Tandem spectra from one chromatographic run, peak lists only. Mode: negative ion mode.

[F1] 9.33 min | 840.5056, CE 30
mass_to_charge: [840.505]
RelativeIntensity: [10000]

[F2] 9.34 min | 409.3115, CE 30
mass_to_charge: [335.240,409.311]
RelativeIntensity: [879,10000]

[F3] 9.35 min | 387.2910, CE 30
mass_to_charge: [119.050,163.039,387.293]
RelativeIntensity: [4673,2612,10000]

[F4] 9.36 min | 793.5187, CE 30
mass_to_charge: [225.004,793.516]
RelativeIntensity: [481,10000]

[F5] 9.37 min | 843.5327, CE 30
mass_to_charge: [707.469,797.638,843.530]
RelativeIntensity: [347,737,10000]

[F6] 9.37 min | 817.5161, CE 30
mass_to_charge: [353.807,817.517]
RelativeIntensity: [646,10000]

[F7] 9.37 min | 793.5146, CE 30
mass_to_charge: [793.515]
RelativeIntensity: [10000]

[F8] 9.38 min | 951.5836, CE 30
mass_to_charge: [622.484,951.582]
RelativeIntensity: [2428,10000]

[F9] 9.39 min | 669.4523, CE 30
mass_to_charge: [255.235,277.215,433.236,669.455]
RelativeIntensity: [10000,2710,6338,5186]

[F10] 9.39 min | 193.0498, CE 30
mass_to_charge: [133.029]
RelativeIntensity: [10000]

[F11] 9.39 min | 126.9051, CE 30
mass_to_charge: [126.905]
RelativeIntensity: [10000]

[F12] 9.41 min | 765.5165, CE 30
mass_to_charge: [229.605,765.517]
RelativeIntensity: [1639,10000]

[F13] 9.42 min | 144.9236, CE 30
mass_to_charge: [100.934]
RelativeIntensity: [10000]

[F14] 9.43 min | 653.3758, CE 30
mass_to_charge: [442.809,604.398,653.374]
RelativeIntensity: [452,659,10000]

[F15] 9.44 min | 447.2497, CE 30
mass_to_charge: [279.233]
RelativeIntensity: [10000]

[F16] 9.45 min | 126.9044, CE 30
mass_to_charge: [126.905]
RelativeIntensity: [10000]

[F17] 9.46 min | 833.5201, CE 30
mass_to_charge: [241.012,255.231,391.226,553.276,833.523]
RelativeIntensity: [742,631,947,366,10000]

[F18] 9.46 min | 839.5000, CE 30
mass_to_charge: [839.500,839.690]
RelativeIntensity: [10000,256]

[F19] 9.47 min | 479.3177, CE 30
mass_to_charge: [311.296]
RelativeIntensity: [10000]

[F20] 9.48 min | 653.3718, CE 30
mass_to_charge: [653.374]
RelativeIntensity: [10000]

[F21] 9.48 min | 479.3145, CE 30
mass_to_charge: [311.296]
RelativeIntensity: [10000]

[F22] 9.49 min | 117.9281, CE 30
mass_to_charge: [100.927]
RelativeIntensity: [10000]

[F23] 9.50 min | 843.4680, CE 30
mass_to_charge: [130.942]
RelativeIntensity: [10000]

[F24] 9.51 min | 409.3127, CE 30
mass_to_charge: [305.332,409.312]
RelativeIntensity: [220,10000]

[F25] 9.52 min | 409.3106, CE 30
mass_to_charge: [335.239,409.312]
RelativeIntensity: [1339,10000]

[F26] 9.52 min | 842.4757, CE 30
mass_to_charge: [100.933,130.944,796.619,796.633]
RelativeIntensity: [2639,10000,3521,5171]

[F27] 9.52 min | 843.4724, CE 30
mass_to_charge: [100.933,130.945]
RelativeIntensity: [8827,10000]

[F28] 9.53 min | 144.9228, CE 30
mass_to_charge: [100.934]
RelativeIntensity: [10000]

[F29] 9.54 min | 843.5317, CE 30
mass_to_charge: [130.944,131.944,543.228,843.532]
RelativeIntensity: [816,320,140,10000]

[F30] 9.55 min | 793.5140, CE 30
mass_to_charge: [793.517]
RelativeIntensity: [10000]

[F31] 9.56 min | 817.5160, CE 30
mass_to_charge: [817.516]
RelativeIntensity: [10000]

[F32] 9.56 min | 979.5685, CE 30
mass_to_charge: [275.200,277.220,397.139,821.409]
RelativeIntensity: [10000,6807,9927,1954]

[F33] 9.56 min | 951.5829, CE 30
mass_to_charge: [951.590]
RelativeIntensity: [10000]

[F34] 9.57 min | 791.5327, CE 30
mass_to_charge: [791.533]
RelativeIntensity: [10000]

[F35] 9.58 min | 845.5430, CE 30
mass_to_charge: [845.535]
RelativeIntensity: [10000]

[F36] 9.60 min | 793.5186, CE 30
mass_to_charge: [147.438,793.515]
RelativeIntensity: [305,10000]

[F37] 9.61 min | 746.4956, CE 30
mass_to_charge: [710.523]
RelativeIntensity: [10000]

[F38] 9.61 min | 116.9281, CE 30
mass_to_charge: [100.925]
RelativeIntensity: [10000]

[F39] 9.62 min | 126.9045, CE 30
mass_to_charge: [126.905]
RelativeIntensity: [10000]

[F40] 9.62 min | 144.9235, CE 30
mass_to_charge: [100.934,117.878]
RelativeIntensity: [10000,4761]

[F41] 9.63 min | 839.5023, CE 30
mass_to_charge: [839.500]
RelativeIntensity: [10000]

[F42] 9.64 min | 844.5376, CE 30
mass_to_charge: [844.535]
RelativeIntensity: [10000]

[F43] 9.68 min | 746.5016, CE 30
mass_to_charge: [710.524]
RelativeIntensity: [10000]

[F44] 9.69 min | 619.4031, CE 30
mass_to_charge: [353.104,619.400]
RelativeIntensity: [10000,6650]

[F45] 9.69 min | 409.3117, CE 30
mass_to_charge: [335.235,409.312]
RelativeIntensity: [475,10000]

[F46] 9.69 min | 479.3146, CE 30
mass_to_charge: [311.296]
RelativeIntensity: [10000]

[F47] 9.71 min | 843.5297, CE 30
mass_to_charge: [571.868,843.531]
RelativeIntensity: [289,10000]

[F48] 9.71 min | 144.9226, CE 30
mass_to_charge: [100.932]
RelativeIntensity: [10000]

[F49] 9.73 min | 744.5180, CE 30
mass_to_charge: [277.218]
RelativeIntensity: [10000]

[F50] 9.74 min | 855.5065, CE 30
mass_to_charge: [495.664,855.504]
RelativeIntensity: [775,10000]

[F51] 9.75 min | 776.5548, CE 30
mass_to_charge: [730.548]
RelativeIntensity: [10000]

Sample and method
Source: Ipomoea batatas
MS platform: Shimadzu LCMS-9030
Preparation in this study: Leaves ground in liquid nitrogen, extracted with 80% ice-cold methanol, sonicated, centrifuged, filtered (0.22 µm). Reversed-phase C18 UHPLC, Shimadzu LCMS-9030 qTOF, negative mode.
Extract: 80% methanol
Material: leaves
Method: reversed-phase C18, negative mode, Shimadzu LCMS-9030 qTOF
Strain: Atacama
Run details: number: 2
Study: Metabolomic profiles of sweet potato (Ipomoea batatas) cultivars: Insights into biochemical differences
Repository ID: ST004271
